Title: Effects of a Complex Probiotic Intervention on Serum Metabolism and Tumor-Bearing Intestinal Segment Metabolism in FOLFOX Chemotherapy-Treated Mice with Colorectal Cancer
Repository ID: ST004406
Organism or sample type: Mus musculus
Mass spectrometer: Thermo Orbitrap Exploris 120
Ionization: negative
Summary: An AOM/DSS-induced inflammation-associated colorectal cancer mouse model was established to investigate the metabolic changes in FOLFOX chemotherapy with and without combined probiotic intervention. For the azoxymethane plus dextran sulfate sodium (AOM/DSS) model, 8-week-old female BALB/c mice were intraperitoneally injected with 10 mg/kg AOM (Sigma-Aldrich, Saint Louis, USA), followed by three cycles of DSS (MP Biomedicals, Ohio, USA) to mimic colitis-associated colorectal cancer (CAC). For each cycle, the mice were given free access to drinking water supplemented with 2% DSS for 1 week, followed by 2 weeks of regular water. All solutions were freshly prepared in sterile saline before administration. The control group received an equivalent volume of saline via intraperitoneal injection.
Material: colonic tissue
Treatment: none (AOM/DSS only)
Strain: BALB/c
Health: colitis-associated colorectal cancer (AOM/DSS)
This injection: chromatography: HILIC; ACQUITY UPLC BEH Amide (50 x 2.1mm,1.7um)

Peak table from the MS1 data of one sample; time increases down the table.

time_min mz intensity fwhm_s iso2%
2.11 335.059 2.1e5 7 -
2.11 324.038 1.8e5 5 -
2.11 354.038 1.7e5 4 -
2.12 265.118 1.5e6 3 -
2.12 255.018 7.1e5 36 -
2.12 199.999 1.9e5 5 -
2.12 117.055 1.9e5 8 -
2.12 304.131 1.7e5 3 -
2.13 496.303 8.2e5 3 -
2.13 191.082 5.6e5 3 -
2.13 259.129 5.5e5 5 -
2.13 339.013 3.0e5 3 -
2.13 322.124 2.8e5 5 -
2.13 266.089 2.2e5 3 -
2.13 256.019 2.2e5 21 -
2.14 457.113 1.8e5 3 -
2.15 274.011 9.3e5 3 -
2.15 155.046 6.9e5 3 -
2.15 252.029 5.1e5 3 -
2.15 273.108 4.9e5 3 -
2.15 289.985 4.3e5 3 -
2.15 336.104 3.4e5 3 -
2.15 381.060 3.2e5 3 -
2.16 201.124 1.7e6 3 -
2.16 285.170 1.1e6 5 -
2.16 363.151 5.0e5 3 -
2.16 343.129 3.8e5 3 -
2.16 348.166 3.5e5 3 -
2.16 300.155 3.2e5 3 -
2.16 468.272 3.0e5 2 -
2.16 406.124 2.6e5 3 -
2.16 316.112 2.2e5 3 -
2.16 165.076 1.8e5 5 -
2.17 269.066 1.6e6 3 -
2.17 231.134 1.5e6 4 -
2.17 229.144 6.2e5 4 -
2.17 129.030 5.7e5 4 -
2.17 235.108 5.2e5 4 -
2.17 105.001 4.5e5 3 -
2.17 336.061 4.0e5 7 -
2.17 202.987 3.8e5 9 -
2.17 86.024 2.9e5 30 -
2.17 187.108 2.2e5 4 -
2.17 332.061 2.1e5 3 -
2.17 157.086 1.8e5 5 -
2.17 175.061 1.8e5 7 -
2.18 251.103 2.3e6 3 -
2.18 306.057 8.0e5 3 -
2.18 288.083 6.4e5 4 -
2.18 209.948 4.9e5 18 -
2.18 187.009 3.5e5 9 -
2.18 306.070 3.2e5 4 -
2.18 336.080 3.0e5 3 -
2.18 328.039 2.8e5 4 -
2.18 510.158 2.8e5 4 -
2.18 573.153 2.5e5 4 -
2.18 164.038 2.1e5 3 -
2.18 202.108 1.9e5 3 -
2.18 322.043 1.8e5 3 -
2.19 160.040 9.6e5 3 -
2.19 127.001 6.6e5 14 -
2.19 305.073 6.3e5 4 -
2.19 302.098 5.7e5 4 -
2.19 393.161 4.7e5 5 -
2.19 204.029 4.6e5 3 -
2.19 157.025 4.1e5 17 -
2.19 330.166 4.0e5 6 -
2.19 316.187 3.9e5 5 -
2.19 278.054 2.9e5 4 -
2.19 142.050 2.4e5 5 -
2.19 437.162 2.2e5 3 -
2.19 142.975 2.2e5 16 -
2.19 541.334 1.8e5 3 -
2.19 379.182 1.7e5 5 -
2.21 141.016 2.2e6 3 -
2.21 259.012 2.7e5 3 -
2.21 347.243 1.8e5 6 -
2.22 488.090 4.1e5 12 -
2.23 113.035 1.9e5 18 -
2.24 349.099 3.4e5 27 -
2.24 197.042 2.7e5 23 -
2.24 219.080 1.9e5 4 -
2.24 423.274 1.8e5 6 -
2.25 230.996 9.8e5 3 -
2.26 162.939 5.1e5 19 -
2.26 394.161 3.2e5 5 -
2.26 186.077 2.7e5 4 -
2.27 261.124 2.9e5 6 -
2.27 190.071 2.8e5 4 -
2.27 172.097 2.6e5 4 -
2.27 152.035 2.0e5 4 -
2.28 163.018 2.1e6 3 -
2.28 249.091 1.3e6 5 6
2.28 143.991 3.7e5 17 -
2.28 247.995 3.4e5 3 -
2.28 384.107 2.9e5 4 -
2.28 119.947 2.3e5 19 -
2.28 334.068 2.1e5 4 -
2.28 222.951 2.0e5 11 -
2.28 510.186 2.0e5 3 -
2.28 355.044 1.9e5 3 -
2.28 447.190 1.9e5 4 -
2.28 205.065 1.8e5 5 -
2.30 134.047 1.7e6 27 -
2.30 260.077 4.7e5 6 -
2.30 206.974 2.1e5 13 -
2.31 314.064 1.5e6 6 31
2.31 278.087 1.5e6 7 -
2.31 572.297 3.9e5 3 -
2.31 242.051 3.1e5 11 -
2.31 570.281 1.9e5 3 -
2.32 568.266 1.1e6 3 -
2.32 215.027 3.8e5 3 -
2.32 212.053 2.9e5 3 -
2.32 288.038 1.8e5 5 -
2.33 231.134 1.6e6 4 -
2.33 220.082 1.3e6 7 -
2.33 251.103 1.1e6 4 -
2.33 351.139 1.0e6 4 -
2.33 544.266 9.8e5 3 -
2.33 280.103 7.6e5 5 -
2.33 452.223 3.0e5 3 -
2.33 647.318 2.4e5 3 -
2.33 319.113 2.4e5 5 -
2.33 100.040 2.2e5 7 -
2.33 472.192 1.7e5 3 -
2.33 266.087 1.7e5 6 -
2.34 643.287 5.6e5 3 -
2.34 225.054 4.8e5 7 -
2.34 212.023 4.8e5 3 -
2.34 449.157 2.6e5 5 -
2.34 101.060 2.5e5 5 -
2.35 117.055 1.1e6 5 -
2.35 578.344 7.3e5 3 -
2.35 427.134 7.2e5 4 -
2.35 523.285 5.7e5 3 -
2.35 347.142 3.6e5 3 -
2.35 350.117 3.3e5 4 -
2.35 704.265 2.5e5 3 -
2.35 720.239 1.8e5 2 -
2.35 580.360 1.8e5 3 -
2.36 621.302 2.2e6 3 9
2.36 162.055 1.4e6 4 -
2.36 222.097 1.4e6 4 -
2.36 288.048 9.8e5 4 -
2.36 236.078 9.6e5 4 -
2.36 291.022 8.9e5 5 -
2.36 306.996 5.4e5 4 -
2.36 520.266 5.0e5 3 -
2.36 258.074 4.9e5 4 -
2.36 304.022 3.4e5 5 -
2.36 435.080 3.3e5 3 -
2.36 299.073 3.0e5 6 -
2.36 413.097 2.4e5 3 -
2.36 192.052 2.3e5 4 -
2.36 576.329 2.1e5 3 -
2.36 451.053 2.0e5 3 -
2.36 228.027 2.0e5 6 -
2.36 475.112 2.0e5 4 -
2.37 597.303 9.1e5 3 -
2.37 495.272 2.9e5 4 -
2.37 552.329 2.4e5 3 -
2.37 290.114 2.1e5 3 -
2.38 550.313 6.1e5 3 -
2.38 188.082 4.3e5 5 -
2.38 286.176 1.8e5 3 -
2.38 538.313 1.7e5 3 -
2.40 166.036 1.3e6 4 -
2.40 595.287 9.5e5 3 -
2.40 249.054 3.2e5 6 -
2.40 302.171 2.9e5 4 -
2.40 494.250 2.3e5 3 -
2.40 369.983 2.1e5 5 -
2.40 253.092 2.0e5 4 -
2.41 546.280 1.4e6 3 -
2.41 183.015 9.2e5 7 -
2.41 609.276 8.6e5 3 -
2.41 562.253 8.1e5 3 -
2.41 625.249 6.4e5 3 -
2.41 518.227 5.5e5 2 -
2.41 581.222 4.0e5 2 -
2.41 379.146 3.8e5 5 -
2.41 316.150 3.5e5 9 -
2.41 606.288 3.3e5 3 -
2.41 647.231 3.1e5 3 -
2.41 631.257 2.3e5 3 -
2.41 423.172 2.2e5 4 -
2.41 360.176 1.8e5 5 -
2.41 622.265 1.7e5 3 -
2.41 167.020 1.7e5 13 -
2.42 522.282 2.2e6 3 -
2.42 510.282 4.5e5 3 -
2.42 219.977 4.3e5 14 -
2.42 569.271 3.0e5 4 -
2.42 236.991 1.8e5 14 -
2.43 283.028 3.5e5 6 -
2.43 203.999 3.5e5 14 -
2.43 299.005 2.2e5 7 -
2.43 99.006 2.0e5 17 -
2.44 496.266 1.3e6 3 -
2.44 215.082 8.3e5 3 -
2.44 263.110 7.5e5 3 -
2.44 155.001 4.3e5 37 -
2.44 173.092 4.0e5 5 -
2.44 203.089 2.5e5 3 -
2.44 239.066 2.2e5 3 -
2.44 143.057 2.1e5 3 -
2.45 266.084 1.5e6 3 -
2.45 201.087 7.7e5 4 -
2.45 344.082 6.6e5 3 -
2.45 102.027 3.4e5 23 -
2.45 300.038 2.2e5 7 -
2.45 264.083 2.2e5 5 -
2.45 243.159 1.7e5 7 -
2.45 227.201 1.7e5 37 -
2.45 168.066 1.7e5 3 -
2.46 246.074 2.0e6 3 -
2.46 392.228 1.2e6 4 -
2.46 306.082 1.2e6 3 11
2.46 262.048 1.1e6 3 -
2.46 272.061 9.7e5 10 -
2.46 390.212 9.3e5 5 -
2.46 75.008 8.2e5 17 -
2.46 322.060 8.2e5 3 -
2.46 249.048 6.2e5 3 -
2.46 351.131 6.0e5 3 -
2.46 411.139 5.6e5 3 -
2.46 204.063 2.8e5 4 -
2.46 486.179 2.6e5 3 -
2.46 309.057 2.5e5 3 -
2.46 404.061 2.2e5 3 -
2.46 325.113 1.9e5 15 -
2.46 388.085 1.9e5 3 -
2.46 243.097 1.9e5 15 -
2.46 265.022 1.8e5 3 -
2.46 325.034 1.8e5 3 -
2.47 147.045 1.8e6 5 -
2.47 286.002 9.0e5 5 -
2.47 447.162 8.3e5 3 -
2.47 469.143 8.2e5 3 -
2.47 281.113 7.0e5 3 -
2.47 485.117 5.8e5 3 -
2.47 427.118 3.3e5 4 -
2.47 529.152 2.5e5 3 -
2.47 165.068 1.9e5 5 -
2.49 364.086 1.6e6 3 -
2.49 601.150 1.5e6 3 24
2.49 367.060 1.0e6 3 -
2.49 380.060 1.0e6 3 -
2.49 719.177 8.3e5 3 -
2.49 587.156 7.2e5 3 -
2.49 583.323 7.1e5 3 -
2.49 383.034 6.6e5 3 -
2.49 625.195 5.1e5 3 -
2.49 443.114 3.0e5 7 -
2.49 318.060 2.9e5 4 -
2.49 146.045 2.6e5 5 -
2.49 147.066 2.3e5 4 -
2.49 446.090 2.2e5 3 -
2.49 500.209 2.2e5 3 -
2.49 470.199 1.8e5 3 -
2.50 436.086 1.6e6 4 -
2.50 161.045 9.2e5 16 -
2.50 253.216 8.8e5 55 -
2.50 259.012 4.4e5 7 -
2.50 458.068 3.4e5 3 -
2.50 302.096 2.7e5 8 -
2.50 240.046 2.3e5 11 -
2.50 491.089 2.3e5 13 -
2.50 429.061 2.2e5 10 -
2.50 332.181 1.7e5 5 -
2.51 103.040 2.2e6 5 -
2.51 210.016 2.1e6 7 -
2.51 204.029 1.7e6 7 -
2.51 195.044 1.1e6 3 -
2.51 336.061 1.0e6 6 -
2.51 130.092 9.7e5 3 -
2.51 130.080 9.2e5 5 -
2.51 513.229 6.4e5 3 -
2.51 199.037 5.7e5 4 -
2.51 368.050 5.4e5 7 -
2.51 116.035 4.8e5 5 -
2.51 317.147 4.6e5 3 -
2.51 576.225 3.7e5 3 -
2.51 261.054 3.7e5 9 -
2.51 272.034 3.2e5 14 -
2.51 435.160 2.9e5 3 -
2.51 213.124 2.9e5 3 -
2.51 377.155 2.9e5 4 -
2.51 333.121 2.9e5 3 -
2.51 357.213 2.5e5 7 -
2.51 130.076 2.4e5 3 -
2.51 480.218 2.3e5 7 -
2.51 319.087 2.2e5 7 -
2.51 325.062 1.8e5 22 -
2.51 307.263 1.8e5 51 -
2.51 352.087 1.8e5 4 -
2.52 159.056 2.1e6 7 -
2.52 212.090 1.7e6 5 -
2.52 289.103 1.2e6 3 -
2.52 273.065 1.1e6 7 14
2.52 292.129 1.1e6 3 -
2.52 293.175 1.1e6 9 -
2.52 130.093 1.0e6 3 -
2.52 87.045 1.0e6 3 -
2.52 318.112 9.5e5 3 -
2.52 305.055 9.1e5 7 -
2.52 299.137 7.4e5 3 -
2.52 228.063 7.0e5 5 -
2.52 343.171 6.7e5 3 -
2.52 275.033 6.5e5 14 -
2.52 557.308 6.4e5 3 -
2.52 381.107 6.4e5 3 -
2.52 321.050 6.1e5 7 -
2.52 360.047 5.8e5 3 -
2.52 352.098 5.4e5 3 -
2.52 280.114 4.6e5 3 -
2.52 416.095 4.4e5 4 -
2.52 185.056 4.1e5 11 -
2.52 289.078 4.0e5 5 -
2.52 447.137 3.9e5 3 -
2.52 393.240 3.9e5 5 -
2.52 130.095 3.8e5 3 -
2.52 202.071 3.7e5 14 -
2.52 345.021 3.7e5 3 -
2.52 359.148 3.3e5 3 -
2.52 188.034 3.1e5 3 -
2.52 130.078 3.0e5 5 -
2.52 302.171 2.9e5 4 -
2.52 424.171 2.9e5 3 -
2.52 242.022 2.8e5 3 -
2.52 409.144 2.8e5 7 -
2.52 379.066 2.8e5 3 -
2.52 256.093 2.8e5 7 -
2.52 175.097 2.8e5 4 -
2.52 226.074 2.6e5 3 -
2.52 306.111 2.6e5 3 -
2.52 130.098 2.6e5 3 -
2.52 276.065 2.5e5 11 -
2.52 85.029 2.3e5 11 -
2.52 213.051 2.2e5 5 -
2.52 286.182 2.2e5 3 -
2.52 215.108 2.1e5 5 -
2.52 356.129 2.0e5 3 -
2.52 185.012 2.0e5 6 -
2.52 267.025 2.0e5 9 -
2.52 413.121 1.9e5 3 -
2.52 408.197 1.9e5 6 -
2.52 82.029 1.8e5 15 -
2.52 291.094 1.8e5 5 -
2.52 312.192 1.7e5 3 -
2.53 272.098 1.3e6 6 -
2.53 372.105 1.1e6 3 -
2.53 150.022 1.1e6 5 -
2.53 219.080 1.1e6 3 -
2.53 205.064 9.5e5 3 -
2.53 374.084 5.7e5 3 -
2.53 237.972 5.7e5 5 -
2.53 158.082 5.5e5 4 -
2.53 308.054 4.8e5 5 -
2.53 227.066 4.6e5 7 -
2.53 253.946 2.7e5 4 -
2.53 302.054 2.7e5 4 -
2.53 234.998 2.6e5 5 -
2.53 301.059 2.6e5 3 -
2.53 266.041 2.6e5 5 -
2.53 296.091 2.5e5 3 -
2.53 371.050 2.5e5 3 -
2.53 288.059 2.3e5 4 -
2.53 125.900 2.0e5 19 -
2.54 322.076 1.6e6 3 -
2.54 254.079 4.9e5 3 -
2.54 318.027 4.4e5 3 -
2.54 321.080 3.5e5 3 -
2.54 428.250 3.5e5 3 -
2.54 369.132 3.2e5 3 -
2.54 254.220 1.9e5 51 -
2.54 275.117 1.9e5 4 -
2.55 256.058 2.1e6 4 -
2.55 280.235 6.8e5 84 -
2.55 303.080 5.2e5 3 -
2.55 300.105 4.3e5 3 -
2.55 410.129 4.1e5 3 -
2.55 242.051 3.6e5 5 -
2.55 361.222 3.5e5 5 -
2.55 481.202 2.6e5 3 -
2.55 371.111 2.5e5 3 -
2.55 354.101 2.2e5 5 -
2.55 244.099 2.0e5 3 -
2.55 370.077 1.8e5 5 -
2.56 439.192 2.0e6 3 -
2.56 299.185 9.2e5 4 -
2.56 438.207 8.8e5 4 -
2.56 392.118 5.8e5 3 -
2.56 285.093 4.4e5 3 -
2.56 365.118 3.8e5 5 -
2.56 341.109 3.5e5 3 -
2.56 436.229 2.8e5 3 -
2.56 324.092 2.8e5 3 -
2.56 428.176 2.6e5 3 -
